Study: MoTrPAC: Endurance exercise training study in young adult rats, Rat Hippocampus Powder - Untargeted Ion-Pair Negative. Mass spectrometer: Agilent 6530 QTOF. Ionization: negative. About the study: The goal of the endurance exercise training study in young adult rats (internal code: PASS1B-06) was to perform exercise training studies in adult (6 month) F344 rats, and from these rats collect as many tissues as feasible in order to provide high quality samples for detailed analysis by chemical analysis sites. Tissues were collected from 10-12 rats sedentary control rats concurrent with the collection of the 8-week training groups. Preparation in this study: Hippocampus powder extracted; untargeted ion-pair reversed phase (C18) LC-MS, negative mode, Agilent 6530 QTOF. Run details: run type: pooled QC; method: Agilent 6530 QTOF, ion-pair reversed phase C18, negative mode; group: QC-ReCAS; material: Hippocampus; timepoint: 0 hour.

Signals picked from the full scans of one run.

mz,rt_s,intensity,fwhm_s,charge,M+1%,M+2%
1165.484,66,3.9e3,6,1,72,-
434.945,66,3.7e3,6,-,-,-
1091.472,66,3.7e3,6,1,67,-
997.067,66,3.7e3,6,-,-,-
653.086,67,4.3e3,6,-,-,-
931.040,67,3.8e3,5,-,-,-
633.032,68,1.0e5,10,1,17,-
715.034,68,9.0e4,10,1,21,-
797.037,68,5.9e4,10,1,22,-
879.039,68,4.1e4,10,1,25,-
961.041,68,2.5e4,10,1,31,-
1157.997,68,1.4e4,6,-,-,-
1060.020,68,1.3e4,7,1,61,24
1125.043,68,1.0e4,7,-,-,-
1142.020,68,9.1e3,6,-,-,-
772.997,69,2.0e4,4,-,-,-
854.999,69,1.8e4,4,-,-,-
690.995,69,1.7e4,4,-,-,-
952.975,69,1.6e4,3,1,25,-
937.001,69,1.5e4,4,1,27,-
1019.003,69,1.5e4,3,-,-,-
870.972,69,1.5e4,4,-,-,-
1034.979,69,1.4e4,3,-,-,-
788.971,69,1.3e4,4,-,-,-
1116.982,69,1.3e4,4,1,36,-
706.969,69,1.1e4,4,-,-,-
757.023,69,1.1e4,4,-,-,-
675.021,69,1.0e4,4,-,-,-
839.024,69,9.9e3,4,-,-,-
1050.959,69,9.7e3,7,-,-,-
921.023,69,8.5e3,5,-,-,-
968.954,69,8.4e3,11,-,-,-
804.944,69,6.3e3,4,-,-,-
886.949,69,6.2e3,5,-,-,-
1003.028,69,6.1e3,3,-,-,-
963.013,69,5.4e3,5,-,-,-
677.036,69,4.5e3,4,-,-,-
1066.930,69,4.5e3,7,-,-,-
1102.007,69,3.9e3,8,-,-,-
1133.967,69,3.6e3,7,-,-,-
608.992,70,1.3e4,5,-,-,-
593.018,70,1.0e4,5,-,-,-
511.016,70,8.2e3,5,-,-,-
526.990,70,7.8e3,5,-,-,-
624.966,70,7.3e3,5,-,-,-
347.010,70,4.6e3,5,-,-,-
722.943,70,4.0e3,4,-,-,-
480.985,71,5.8e3,4,-,-,-
145.062,74,7.4e3,8,-,-,-
316.116,74,4.6e3,5,-,-,-
214.048,74,4.1e3,8,-,-,-
763.228,75,1.1e4,4,-,-,-
638.213,75,9.4e3,4,-,-,-
402.164,75,8.6e3,4,1,13,-
79.958,75,4.0e3,8,-,-,-
381.110,76,4.4e4,6,1,14,6
631.139,76,2.9e4,4,-,-,-
756.154,76,2.2e4,4,-,-,-
749.080,76,2.0e4,4,-,-,-
881.170,76,1.9e4,4,1,24,32
624.067,76,1.7e4,5,-,-,-
874.095,76,1.5e4,3,-,-,-
506.125,76,1.4e4,5,-,-,-
1006.184,76,1.2e4,3,-,-,-
1131.198,76,1.1e4,4,1,38,36
999.111,76,9.1e3,4,-,-,-
1013.255,76,6.9e3,4,-,-,-
758.152,76,6.0e3,4,-,-,-
633.138,76,5.7e3,4,-,-,-
626.065,76,5.0e3,3,-,-,-
876.093,76,4.9e3,3,1,32,-
589.093,76,4.6e3,5,-,-,-
1138.269,76,4.2e3,5,-,-,-
124.008,77,3.9e4,6,1,3,6
249.022,77,3.0e4,6,1,8,8
499.052,77,2.7e4,5,1,15,23
880.151,77,7.3e3,3,-,-,-
616.130,77,4.6e3,4,-,-,-
286.060,78,1.6e4,5,1,14,-
630.122,78,1.2e4,4,-,-,-
505.106,78,1.0e4,4,-,-,-
278.982,78,9.9e3,4,1,20,-
411.075,78,8.0e3,5,-,-,-
755.136,78,6.7e3,4,-,-,-
637.192,78,5.9e3,4,-,-,-
762.209,78,5.8e3,4,-,-,-
661.106,78,5.0e3,4,1,32,-
886.205,78,3.6e3,3,-,-,-
636.176,79,5.8e3,4,-,-,-
387.165,79,4.8e3,4,-,-,-
432.129,79,4.7e3,5,-,-,-
511.160,79,3.7e3,4,-,-,-
667.159,79,3.6e3,4,-,-,-
367.106,80,1.5e4,5,1,16,-
140.012,86,5.4e3,5,-,-,-
464.097,86,3.8e3,5,-,-,-
980.016,89,2.0e5,4,1,22,6
1037.931,89,2.6e4,4,1,34,10
982.992,89,1.6e4,4,1,17,-
1051.947,89,9.2e3,4,1,27,-
955.972,89,7.9e3,4,-,-,-
966.001,89,5.9e3,4,-,-,-
1045.009,89,5.7e3,3,-,-,-
1062.017,89,4.0e3,7,-,-,-
1079.942,89,3.9e3,5,-,-,-
463.013,123,3.9e3,18,-,-,-
556.971,126,4.8e3,18,-,-,-
180.067,133,5.4e3,8,-,-,-
151.026,135,1.4e4,12,-,-,-
523.156,143,4.0e3,9,1,24,-
441.153,143,3.7e3,9,-,-,-
124.008,144,7.5e3,14,-,-,-
283.164,144,4.4e3,7,-,-,-
447.173,144,4.4e3,8,-,-,-
436.242,144,4.4e3,6,-,-,-
130.944,144,3.8e3,10,-,-,-
116.929,145,1.2e4,33,-,-,-
374.157,145,5.0e3,8,-,-,-
518.245,145,3.9e3,7,-,-,-
243.062,146,6.0e3,10,-,-,-
158.939,207,7.5e3,37,-,-,-
245.971,225,5.5e3,9,1,20,-
183.971,225,4.0e3,6,1,15,-
146.046,226,1.0e4,11,1,10,-
116.929,231,6.5e3,9,-,-,-
158.939,250,8.3e3,27,-,-,-
980.016,264,1.7e5,4,1,22,4
1037.930,264,2.6e4,4,1,33,12
1079.941,264,1.8e4,4,1,36,10
1051.946,264,8.3e3,4,1,41,-
1122.958,264,5.6e3,4,-,-,-
158.939,277,9.1e3,35,-,-,-
116.929,279,4.6e3,23,-,-,-
547.122,298,4.0e3,14,-,-,-
425.080,311,4.0e3,9,1,40,-
194.947,359,1.3e4,4,-,-,-
292.924,359,1.0e4,4,-,-,-
96.970,359,8.7e3,4,-,-,-
176.936,359,5.2e3,4,-,-,-
78.960,359,4.8e3,4,-,-,-
390.900,359,4.7e3,4,-,-,-
134.895,362,2.7e4,15,-,-,-
136.892,362,9.0e3,15,1,13,-
955.972,368,9.7e3,21,-,-,-
1010.026,382,7.7e3,7,1,25,5
89.025,386,4.8e3,8,-,-,-
419.049,387,4.4e3,11,1,20,-
116.929,398,7.7e3,22,-,-,-
203.083,398,4.8e3,5,-,-,-
171.007,405,4.8e3,8,-,-,-
80.918,413,6.5e3,6,-,-,-
78.919,413,5.5e3,6,-,-,-
178.845,413,4.5e3,6,-,-,-
180.842,414,3.7e3,8,-,-,-
422.998,426,5.6e3,33,-,-,-
980.016,430,1.2e5,4,1,23,5
982.991,430,2.4e4,4,1,22,6
1051.946,430,1.6e4,5,1,36,13
1037.931,430,1.4e4,4,1,32,-
955.972,430,9.0e3,4,1,23,42
1062.018,430,3.6e3,4,-,-,-
644.039,431,9.8e3,7,1,24,-
662.102,432,1.3e5,7,1,24,6
540.054,432,7.4e4,7,1,19,5
744.105,432,2.3e4,7,1,30,8
684.083,432,1.8e4,7,1,31,-
760.075,432,1.0e4,7,1,32,-
993.657,432,8.6e3,4,2,65,-
720.052,432,7.2e3,6,1,21,30
562.036,432,6.3e3,7,1,40,-
747.079,432,4.5e3,8,1,25,-
725.097,432,4.1e3,8,-,-,-
1004.648,432,3.9e3,5,2,98,-
762.028,433,5.4e3,7,1,44,23
726.042,433,4.4e3,7,1,33,-
505.001,462,6.5e3,51,1,22,-
130.945,463,9.3e3,26,1,16,-
587.003,463,4.7e3,16,-,-,-
463.012,464,3.9e3,54,1,23,-
480.985,464,3.7e3,53,1,28,-
647.064,474,2.2e4,6,1,24,7
146.966,474,1.1e4,57,-,-,-
408.006,474,5.8e3,7,1,17,-
345.010,474,3.7e3,8,-,-,-
669.046,475,8.3e3,6,1,24,-
323.029,475,5.2e3,8,-,-,-
993.083,475,4.2e3,5,1,36,-
710.098,482,5.4e3,5,1,26,-
347.040,482,5.1e3,8,1,9,-
695.086,482,5.0e3,5,1,25,-
61.989,508,4.7e3,29,-,-,-
1078.135,512,4.8e3,6,1,61,21
1077.181,512,4.0e3,6,-,-,-
885.056,512,4.0e3,10,1,35,-
693.119,513,2.5e5,6,1,25,6
346.056,513,7.0e4,7,1,12,3
1040.182,513,6.9e4,6,1,42,14
1062.163,513,5.5e4,6,1,41,11
715.101,513,4.9e4,7,1,30,7
1084.145,513,2.9e4,6,1,35,12
565.166,513,1.9e4,6,1,28,-
428.059,513,1.5e4,7,1,15,4
708.138,513,1.2e4,6,1,21,-
445.982,513,6.9e3,5,-,-,-
587.148,513,6.1e3,6,1,29,-
737.082,513,5.5e3,7,1,33,-
1055.200,513,4.8e3,6,1,38,-
450.041,513,4.5e3,9,1,20,-
437.214,513,4.4e3,4,-,-,-
431.033,514,1.4e4,9,1,12,-
800.079,514,1.1e4,9,1,27,11
1169.123,514,7.2e3,7,1,37,26
510.062,514,5.4e3,8,1,23,-
513.037,514,3.6e3,10,-,-,-
532.045,515,3.7e3,9,1,24,-
711.069,543,3.9e3,7,1,39,20
980.187,543,3.9e3,9,1,47,22
611.145,544,4.1e5,7,1,27,14
633.126,544,7.2e4,7,1,26,15
655.109,544,1.6e4,9,1,34,18
649.093,544,5.9e3,9,1,27,-
958.204,544,4.3e3,8,1,47,27
773.197,547,2.0e4,7,1,35,18
795.179,547,5.4e3,7,1,39,28
554.122,548,9.8e3,5,1,24,10
629.135,554,1.2e4,5,1,22,5
613.140,560,1.5e4,7,1,27,8
604.069,561,5.6e3,6,-,-,-
672.007,562,5.7e3,8,1,22,-
1197.049,562,3.6e3,5,1,34,-
565.048,563,1.5e5,6,1,17,4
587.029,563,2.5e4,6,1,23,5
1153.084,563,1.2e4,6,1,36,17
1131.101,563,9.3e3,6,1,38,14
1175.067,563,7.4e3,6,1,44,15
1194.110,564,3.0e4,6,1,44,14
1172.127,564,2.6e4,6,1,38,17
650.033,564,3.6e3,7,1,23,-
606.075,565,4.2e5,6,1,20,6
628.056,565,6.2e4,7,1,20,6
713.033,565,1.1e4,7,1,22,6
710.059,565,5.2e3,8,1,34,17
691.051,566,4.8e3,7,1,32,-
798.012,566,3.8e3,8,1,28,16
588.075,573,6.2e3,6,1,22,-
1161.099,579,7.1e3,6,1,43,14
1183.081,579,3.8e3,5,1,45,-
558.064,580,7.6e4,6,1,20,5
580.046,580,1.1e4,6,1,25,8
643.041,580,9.8e3,7,1,21,6
1139.117,580,8.8e3,5,1,47,17
665.025,580,5.6e3,7,1,24,-
1117.133,580,5.4e3,5,1,37,18
788.067,580,4.4e3,5,1,28,15
61.989,584,6.0e3,27,-,-,-
742.068,588,6.5e3,7,1,35,-
664.118,593,2.1e4,6,1,29,7
686.101,593,3.9e3,6,1,22,-
426.022,596,2.3e4,7,1,13,4
875.034,596,1.0e4,6,1,40,-
853.051,596,9.1e3,6,1,34,-
511.000,596,7.4e3,6,-,-,-
572.080,596,7.0e3,5,1,30,-
897.015,596,5.7e3,5,1,31,-
662.157,604,1.2e4,5,1,29,15
982.991,620,1.7e5,4,1,21,5
980.016,620,1.1e5,4,1,21,5
691.276,633,1.6e5,5,1,43,12
713.258,633,5.1e4,5,1,44,13
408.130,633,3.6e4,7,1,21,-
1081.382,633,3.5e4,5,1,72,26
345.135,633,2.7e4,6,1,24,-
430.112,633,2.1e4,8,1,24,-
795.261,633,1.9e4,7,1,53,16
798.236,633,1.9e4,6,1,44,20
445.060,633,1.2e4,6,1,36,-
509.141,633,7.0e3,8,1,32,-
877.263,633,5.9e3,7,1,42,-
1059.398,633,5.3e3,5,1,62,32
968.193,633,4.7e3,6,1,56,-
1163.383,633,4.4e3,5,1,82,32
427.138,634,1.3e4,7,1,27,-
1166.360,634,1.1e4,5,1,71,30
883.214,634,9.3e3,6,1,43,20
515.090,634,8.2e3,6,1,29,-
600.067,634,4.7e3,6,1,32,-
685.046,634,3.6e3,8,1,31,-
146.966,635,1.4e4,17,-,-,-
512.116,635,3.6e3,8,1,31,-
579.028,639,6.2e3,6,1,21,8
784.149,643,8.8e3,7,1,35,8
187.007,671,3.7e3,5,-,-,-
178.978,672,4.3e3,7,-,-,-
194.989,672,3.7e3,4,-,-,-
130.944,673,1.0e4,42,-,-,-
326.194,674,2.1e4,62,-,-,-
124.984,677,1.4e4,63,-,-,-
132.924,677,4.0e3,37,-,-,-
366.265,692,5.3e3,7,1,25,-
372.214,693,3.9e3,8,1,21,-
212.979,700,8.9e3,5,-,-,-
477.184,701,4.0e3,6,-,-,-
201.023,707,8.8e3,6,-,-,-
327.197,707,3.7e3,46,-,-,-
402.298,713,1.1e4,8,1,26,-
399.323,714,9.5e3,9,1,33,9
339.302,715,5.8e3,8,1,29,-
244.986,715,3.9e3,8,-,-,-
414.261,749,3.8e3,7,1,27,-
59.015,787,4.1e3,24,-,-,-
356.171,790,5.7e3,6,1,23,-
378.153,790,4.4e3,6,-,-,-
293.176,790,4.1e3,6,-,-,-
982.991,803,2.0e5,4,1,20,4
980.016,803,1.1e5,4,1,23,4
473.219,808,2.0e4,5,1,33,7
558.328,808,8.2e3,5,1,33,-
555.354,809,3.6e3,6,1,40,-
715.038,815,3.6e3,49,-,-,-
448.174,818,5.2e3,6,-,-,-
362.158,821,6.0e3,5,-,-,-
277.181,821,5.8e3,6,-,-,-
359.185,821,4.2e3,6,-,-,-
391.286,823,4.9e3,6,1,23,-
537.343,824,7.2e3,5,1,37,-
741.808,824,4.7e3,58,-,-,-
61.989,826,1.5e5,8,-,-,-
542.334,827,4.4e5,6,1,32,7
539.359,827,3.6e5,6,1,33,7
1019.704,827,2.1e4,5,1,70,29
146.966,827,1.1e4,59,-,-,-
515.315,827,7.8e3,5,1,30,37
621.361,827,7.1e3,5,1,42,-
141.017,827,6.6e3,6,-,-,-
525.344,827,6.0e3,5,1,33,-
838.543,827,5.3e3,6,1,61,-
470.269,833,7.3e3,4,-,-,-
407.280,834,9.3e3,5,1,29,-
367.213,834,5.6e3,5,1,24,-
59.015,835,8.3e3,11,-,-,-
411.251,839,4.4e3,5,-,-,-
1081.717,847,4.5e3,31,-,-,-
911.762,847,4.4e3,32,-,-,-
826.786,853,4.4e3,82,-,-,-
656.831,853,3.9e3,59,-,-,-
571.854,854,3.9e3,58,-,-,-
470.261,856,1.4e4,22,-,-,-
1166.693,856,4.3e3,27,-,-,-
467.286,856,3.8e3,18,-,-,-
826.763,858,4.2e3,17,-,-,-
470.247,860,1.2e4,14,1,32,14
124.981,861,1.1e4,19,-,-,-
265.140,862,1.1e4,5,1,21,-
467.094,865,6.5e3,7,1,21,-
297.144,866,4.8e4,10,1,20,6
561.340,866,1.7e4,9,1,32,10
326.184,866,1.5e4,17,-,-,-
722.019,866,5.9e3,10,-,-,-
552.071,866,5.7e3,11,1,25,-
382.119,867,1.0e4,7,-,-,-
806.994,867,6.0e3,10,1,21,-
389.297,867,4.4e3,17,-,-,-
379.144,867,4.0e3,7,-,-,-
891.972,868,4.7e3,10,-,-,-
503.365,868,4.6e3,5,-,-,-
572.295,868,4.3e3,17,-,-,-
982.963,871,1.6e4,17,1,29,-
979.989,871,9.1e3,17,-,-,-
996.711,871,4.6e3,17,-,-,-
146.962,872,8.2e3,19,-,-,-
808.574,872,5.7e3,14,1,80,-
572.312,873,3.9e3,13,1,51,-
389.309,875,5.1e3,22,1,32,-
311.169,877,1.3e5,10,1,21,6
576.376,877,1.3e4,11,1,36,-
736.056,877,7.1e3,11,1,30,14
645.326,878,6.7e3,8,1,52,26
815.280,878,6.0e3,10,1,42,23
730.304,878,5.9e3,8,1,40,-
990.987,878,5.0e3,12,-,-,-
985.235,878,3.8e3,10,1,36,19
481.123,879,1.2e4,11,1,22,11
301.166,879,1.2e4,5,1,27,-
651.079,879,9.1e3,12,1,26,15
900.258,879,4.3e3,8,1,42,49
421.226,880,1.0e5,5,1,23,8
575.373,880,3.8e4,11,-,-,-
396.146,880,2.2e4,11,1,20,9
361.187,880,1.1e4,5,1,24,-
566.101,880,1.0e4,11,-,-,-
506.204,880,1.0e4,5,1,26,-
393.172,880,7.5e3,11,1,34,-
623.344,880,6.6e3,8,1,41,-
557.428,880,5.6e3,6,1,29,-
906.011,880,5.4e3,11,-,-,-
685.431,880,4.1e3,5,1,39,-
821.033,881,6.8e3,12,-,-,-
734.412,881,3.8e3,5,1,40,-
619.289,885,2.6e4,6,1,35,8
704.266,885,6.5e3,5,1,30,-
